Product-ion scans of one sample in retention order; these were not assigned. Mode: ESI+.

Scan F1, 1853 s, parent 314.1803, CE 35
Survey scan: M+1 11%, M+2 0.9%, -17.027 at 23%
# m/z	интенсивность
134.975	1000
295.865	66

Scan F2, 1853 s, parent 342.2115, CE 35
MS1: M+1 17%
# m/z	интенсивность
135.042	1000
324.343	55

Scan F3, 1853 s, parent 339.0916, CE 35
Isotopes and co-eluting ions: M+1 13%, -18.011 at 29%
# m/z	интенсивность
144.914	54
158.902	73
162.913	205
293.139	74
303.270	96
320.196	389
321.076	1000
330.193	70

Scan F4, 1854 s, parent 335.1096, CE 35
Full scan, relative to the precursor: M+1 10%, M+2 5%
# m/z	интенсивность
154.975	119
170.826	82
173.052	371
186.903	55
195.116	65
244.956	111
246.946	42
275.148	42
299.263	81
317.190	1000
326.118	67

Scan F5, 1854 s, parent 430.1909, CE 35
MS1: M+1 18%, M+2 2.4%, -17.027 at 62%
# m/z	интенсивность
163.011	73
237.009	43
302.890	46
320.310	162
320.943	591
338.853	1000

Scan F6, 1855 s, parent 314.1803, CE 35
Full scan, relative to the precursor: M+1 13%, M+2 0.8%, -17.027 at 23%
# m/z	интенсивность
134.996	1000
295.745	57

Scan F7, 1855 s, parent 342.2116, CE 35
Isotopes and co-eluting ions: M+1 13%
# m/z	интенсивность
135.054	1000

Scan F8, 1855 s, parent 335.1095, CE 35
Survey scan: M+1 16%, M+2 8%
# m/z	интенсивность
149.039	61
155.180	255
173.151	462
191.155	53
215.068	77
233.099	104
245.217	52
299.142	87
316.195	74
317.225	1000

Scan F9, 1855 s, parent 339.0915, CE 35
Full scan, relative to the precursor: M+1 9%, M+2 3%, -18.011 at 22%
# m/z	интенсивность
144.979	45
159.080	98
162.956	213
176.898	49
285.065	59
302.089	51
302.879	81
320.171	365
321.053	1000

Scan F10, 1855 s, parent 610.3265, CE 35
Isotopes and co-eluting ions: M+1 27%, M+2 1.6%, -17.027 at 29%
# m/z	интенсивность
246.219	209
270.848	153
278.182	156
347.235	158
360.149	188
365.406	262
403.893	273
412.744	225
414.064	329
429.727	289
434.219	377
475.192	1000
476.363	354
509.330	239
525.360	254
527.439	155
532.391	256
544.383	273
562.270	389
564.603	172
566.108	243
592.254	443

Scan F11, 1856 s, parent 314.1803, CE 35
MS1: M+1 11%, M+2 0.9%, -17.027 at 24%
# m/z	интенсивность
135.004	1000
295.855	74
296.760	276

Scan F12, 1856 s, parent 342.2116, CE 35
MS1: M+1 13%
# m/z	интенсивность
135.034	1000
324.010	53

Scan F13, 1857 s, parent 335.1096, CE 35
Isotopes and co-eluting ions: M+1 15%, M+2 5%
# m/z	интенсивность
126.988	83
145.102	50
154.988	402
173.075	577
208.980	51
215.027	45
216.077	69
219.089	147
220.245	56
233.029	133
245.101	150
246.941	125
257.043	43
261.070	113
269.118	59
274.969	90
305.215	91
317.207	1000

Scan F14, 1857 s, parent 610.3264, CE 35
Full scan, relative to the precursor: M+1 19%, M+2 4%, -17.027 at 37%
# m/z	интенсивность
245.110	216
355.213	247
360.109	519
382.178	354
406.044	205
413.137	209
428.955	200
430.222	460
447.083	345
458.025	501
462.368	233
475.249	1000
493.210	259
505.597	286
562.049	336
573.130	323
573.976	325
589.540	209
591.121	716
592.292	850
597.523	252
598.194	188

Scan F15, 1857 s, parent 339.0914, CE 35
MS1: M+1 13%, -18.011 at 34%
# m/z	интенсивность
145.014	59
159.055	88
162.961	250
176.965	62
284.989	81
303.017	111
320.284	434
321.026	1000
329.960	76

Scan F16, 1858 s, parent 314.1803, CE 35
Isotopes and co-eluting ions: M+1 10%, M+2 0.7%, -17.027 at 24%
# m/z	интенсивность
134.991	1000

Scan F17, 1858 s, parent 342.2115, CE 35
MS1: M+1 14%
# m/z	интенсивность
135.012	1000

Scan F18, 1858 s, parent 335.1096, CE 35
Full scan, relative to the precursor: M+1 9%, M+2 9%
# m/z	интенсивность
149.068	62
155.026	220
173.113	530
191.126	47
200.994	64
215.022	98
217.052	53
220.975	59
232.831	197
245.079	286
247.136	53
257.104	59
261.188	101
265.141	44
275.089	188
282.240	48
288.919	80
291.234	55
307.059	54
317.227	1000
326.173	58

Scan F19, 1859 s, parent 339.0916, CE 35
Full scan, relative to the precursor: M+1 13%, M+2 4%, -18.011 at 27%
# m/z	интенсивность
145.021	131
159.034	132
162.954	300
176.856	71
293.205	54
302.160	52
303.139	124
311.053	46
321.125	1000
330.259	71

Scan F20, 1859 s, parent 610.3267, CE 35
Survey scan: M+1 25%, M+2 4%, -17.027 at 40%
# m/z	интенсивность
243.005	119
245.092	151
309.113	126
360.051	167
366.669	179
375.074	156
403.893	274
413.984	239
429.310	185
433.831	586
447.401	165
462.405	168
475.308	1000
476.422	209
487.977	124
515.895	342
533.349	141
540.833	123
566.476	255
591.329	305
593.118	127
600.739	332

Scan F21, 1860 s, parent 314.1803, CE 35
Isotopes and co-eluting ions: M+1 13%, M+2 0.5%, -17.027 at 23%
# m/z	интенсивность
135.041	1000
295.758	61
296.704	281

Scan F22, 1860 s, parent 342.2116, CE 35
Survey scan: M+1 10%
# m/z	интенсивность
134.997	1000
324.377	40

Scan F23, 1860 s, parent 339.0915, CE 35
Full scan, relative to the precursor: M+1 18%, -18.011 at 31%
# m/z	интенсивность
144.962	85
159.076	62
162.990	263
176.901	68
293.282	46
303.083	86
320.271	530
321.036	1000

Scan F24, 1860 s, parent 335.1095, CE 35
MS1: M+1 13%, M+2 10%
# m/z	интенсивность
129.073	51
144.953	45
154.906	173
170.919	133
173.105	670
210.981	45
214.835	75
233.046	95
234.125	51
237.241	49
245.164	195
247.274	56
265.069	97
275.138	290
289.308	105
300.790	71
305.268	90
307.246	144
317.183	1000
320.298	117

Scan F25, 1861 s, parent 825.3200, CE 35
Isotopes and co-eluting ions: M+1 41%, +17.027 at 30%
# m/z	интенсивность
255.068	67
307.224	48
349.186	47
399.251	59
494.279	55
582.250	140
587.017	48
590.441	164
593.357	48
631.280	75
640.281	514
645.333	44
663.398	145
695.469	357
703.504	325
763.343	44
781.481	167
794.199	228
795.133	1000
798.242	586
807.239	587

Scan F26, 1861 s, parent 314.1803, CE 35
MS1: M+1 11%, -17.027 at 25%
# m/z	интенсивность
135.003	1000
295.634	47
296.624	272

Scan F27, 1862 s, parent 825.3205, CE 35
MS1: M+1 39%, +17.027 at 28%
# m/z	интенсивность
345.188	293
399.967	91
446.447	511
503.512	64
611.670	161
649.935	208
663.371	112
673.500	129
690.574	100
703.795	470
717.516	106
766.824	72
781.455	460
807.282	1000

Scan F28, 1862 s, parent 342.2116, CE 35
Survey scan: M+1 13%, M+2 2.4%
# m/z	интенсивность
134.968	1000

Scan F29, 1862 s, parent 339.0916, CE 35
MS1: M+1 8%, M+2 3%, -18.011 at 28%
# m/z	интенсивность
144.965	102
159.070	62
162.884	298
177.033	59
284.824	65
302.964	101
320.333	533
321.022	1000

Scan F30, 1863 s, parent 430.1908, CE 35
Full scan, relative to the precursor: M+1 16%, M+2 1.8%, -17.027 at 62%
# m/z	интенсивность
162.938	78
320.055	67
320.896	674
338.877	1000
412.810	81

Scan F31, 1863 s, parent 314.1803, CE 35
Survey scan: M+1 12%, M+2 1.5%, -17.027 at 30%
# m/z	интенсивность
135.025	1000
296.627	325

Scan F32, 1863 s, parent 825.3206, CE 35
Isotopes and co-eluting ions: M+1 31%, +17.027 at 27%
# m/z	интенсивность
277.201	329
470.396	351
487.381	223
501.342	229
532.390	314
575.400	255
585.271	331
628.856	142
679.043	345
708.803	616
719.318	120
726.404	814
771.325	416
781.228	159
781.865	570
795.112	947
798.560	1000
801.359	464
806.264	309
807.290	567
812.903	214
814.168	900

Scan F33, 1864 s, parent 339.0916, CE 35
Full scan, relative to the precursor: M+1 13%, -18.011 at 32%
# m/z	интенсивность
144.924	55
159.015	67
162.924	236
302.744	95
320.049	206
321.006	1000

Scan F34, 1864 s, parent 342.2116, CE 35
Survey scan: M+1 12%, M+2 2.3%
# m/z	интенсивность
134.953	1000
324.275	51

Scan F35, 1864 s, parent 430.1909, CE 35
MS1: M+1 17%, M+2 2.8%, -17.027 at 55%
# m/z	интенсивность
162.966	104
236.796	55
303.016	46
320.232	165
320.913	632
338.295	175
339.001	1000
412.764	96

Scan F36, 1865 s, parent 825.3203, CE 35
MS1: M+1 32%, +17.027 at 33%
# m/z	интенсивность
347.364	89
357.775	176
362.195	335
373.109	76
412.996	193
431.467	102
452.859	142
499.381	263
541.575	54
542.574	73
547.420	130
617.428	76
662.498	171
691.175	292
694.509	421
750.390	687
759.482	936
761.277	248
803.649	426
807.375	926
811.589	1000

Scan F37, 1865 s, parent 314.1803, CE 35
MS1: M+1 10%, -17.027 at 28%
# m/z	интенсивность
134.969	1000
295.744	67
296.720	294

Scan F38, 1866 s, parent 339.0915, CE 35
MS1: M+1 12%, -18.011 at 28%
# m/z	интенсивность
144.973	48
159.003	59
162.886	191
176.824	57
303.046	113
320.784	1000

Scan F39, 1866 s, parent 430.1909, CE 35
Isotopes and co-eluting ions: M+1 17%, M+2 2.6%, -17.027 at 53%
# m/z	интенсивность
162.966	97
236.988	42
319.956	52
320.848	671
338.868	1000

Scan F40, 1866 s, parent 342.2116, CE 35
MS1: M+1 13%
# m/z	интенсивность
134.966	1000
324.277	46

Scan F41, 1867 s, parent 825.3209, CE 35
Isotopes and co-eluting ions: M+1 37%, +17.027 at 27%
# m/z	интенсивность
351.208	487
457.289	509
529.486	209
533.568	183
555.242	170
581.131	336
610.156	328
647.774	450
664.291	423
679.314	247
690.608	667
692.119	193
704.885	170
720.952	826
738.680	158
778.670	609
788.312	298
807.430	1000

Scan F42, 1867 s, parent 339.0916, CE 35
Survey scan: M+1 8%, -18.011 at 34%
# m/z	интенсивность
145.009	70
159.032	66
162.890	184
302.953	93
320.310	358
321.077	1000

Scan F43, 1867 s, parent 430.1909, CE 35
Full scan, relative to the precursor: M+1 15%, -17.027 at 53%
# m/z	интенсивность
162.940	85
236.859	49
302.942	59
320.183	117
320.974	604
338.867	1000
412.914	44

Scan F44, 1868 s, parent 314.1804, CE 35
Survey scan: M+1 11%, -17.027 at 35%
# m/z	интенсивность
135.001	1000

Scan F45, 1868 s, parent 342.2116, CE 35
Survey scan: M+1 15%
# m/z	интенсивность
135.002	1000
314.376	91
324.342	69

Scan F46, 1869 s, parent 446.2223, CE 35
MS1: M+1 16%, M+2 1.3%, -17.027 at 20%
# m/z	интенсивность
134.966	1000
266.752	159
295.961	126
296.812	431
428.327	67

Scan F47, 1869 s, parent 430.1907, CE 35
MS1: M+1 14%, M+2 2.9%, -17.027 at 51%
# m/z	интенсивность
162.952	83
237.048	49
303.021	65
320.208	118
320.875	760
338.231	138
339.038	1000
412.249	41
412.867	73

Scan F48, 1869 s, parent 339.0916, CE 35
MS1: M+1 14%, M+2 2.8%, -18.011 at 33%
# m/z	интенсивность
144.911	78
159.055	59
162.905	217
176.886	54
293.151	51
302.905	100
319.151	44
320.117	424
320.967	1000

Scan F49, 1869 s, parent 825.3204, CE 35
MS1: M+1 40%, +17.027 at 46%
# m/z	интенсивность
321.787	98
406.281	242
433.318	141
461.394	143
522.878	206
527.065	200
528.888	62
578.504	200
579.277	243
581.227	184
621.403	135
716.959	128
734.492	119
737.067	141
763.305	62
775.468	1000
806.319	147
807.202	925

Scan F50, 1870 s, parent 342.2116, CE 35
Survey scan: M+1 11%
# m/z	интенсивность
134.998	1000
306.976	40
324.323	144

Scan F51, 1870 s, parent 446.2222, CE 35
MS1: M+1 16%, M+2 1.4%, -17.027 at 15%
# m/z	интенсивность
135.005	1000
266.898	130
427.281	43
428.490	94

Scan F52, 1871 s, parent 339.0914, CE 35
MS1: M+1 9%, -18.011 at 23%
# m/z	интенсивность
144.951	66
158.966	81
162.866	178
177.009	59
293.080	96
295.183	50
302.223	59
303.089	126
311.056	67
320.209	550
321.007	1000
330.211	45

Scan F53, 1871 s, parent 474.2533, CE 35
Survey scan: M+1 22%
# m/z	интенсивность
134.974	1000
178.055	155
226.239	52
259.224	66
266.756	246
271.138	56
277.203	47
294.781	98
311.221	98
312.291	48
340.135	41
342.222	148
367.438	85
368.237	49
384.977	127
430.474	57
434.976	53
455.437	114
456.405	72
464.882	50

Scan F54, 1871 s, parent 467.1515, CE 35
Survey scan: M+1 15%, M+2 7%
# m/z	интенсивность
215.237	100
259.115	134
291.151	62
308.118	76
318.260	92
333.314	75
335.019	259
339.335	78
351.137	152
376.407	70
377.461	78
379.360	108
384.936	165
389.837	57
394.426	73
407.130	142
409.130	120
421.096	231
431.065	133
444.765	89
448.537	146
449.206	1000

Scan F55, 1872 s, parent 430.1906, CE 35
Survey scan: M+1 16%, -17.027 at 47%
# m/z	интенсивность
162.930	88
302.841	43
320.000	75
320.975	633
338.855	1000
412.766	91

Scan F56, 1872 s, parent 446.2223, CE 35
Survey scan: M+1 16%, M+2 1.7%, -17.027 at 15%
# m/z	интенсивность
135.005	1000
266.952	122
295.323	59
296.738	451
427.272	44
428.431	54

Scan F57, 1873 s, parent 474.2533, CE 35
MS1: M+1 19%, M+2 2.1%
# m/z	интенсивность
135.046	1000
178.199	106
266.846	136
295.204	77
296.312	116
296.936	83
311.344	91
321.251	80
342.091	106
385.054	48
386.181	44
392.885	70
431.273	43
455.744	158
465.255	60

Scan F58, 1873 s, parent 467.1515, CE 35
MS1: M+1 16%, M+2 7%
# m/z	интенсивность
233.003	186
295.100	227
319.067	215
334.177	182
335.248	727
350.716	130
363.284	95
367.995	125
379.106	153
385.808	151
391.076	211
401.297	95
403.015	155
421.261	115
422.928	164
429.291	118
439.229	128
444.413	130
448.093	117
449.252	1000
451.751	120
458.426	163

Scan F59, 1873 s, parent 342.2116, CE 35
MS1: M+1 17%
# m/z	интенсивность
134.996	1000
307.073	86
324.342	117

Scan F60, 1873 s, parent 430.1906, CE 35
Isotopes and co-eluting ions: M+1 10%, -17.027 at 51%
# m/z	интенсивность
162.912	100
236.897	43
303.064	57
320.353	160
321.043	597
338.856	1000
411.376	47

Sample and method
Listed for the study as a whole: Petroselinum crispum, blank sample
MS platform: LTQ-FT (Thermo Fisher Scientific)
This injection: treatment: cultivation shelf grown, 15N labeled; organism: Petroselinum crispum; cultivar: Paramount; tissue: shoot
Study: LC-MS analysis of parsley
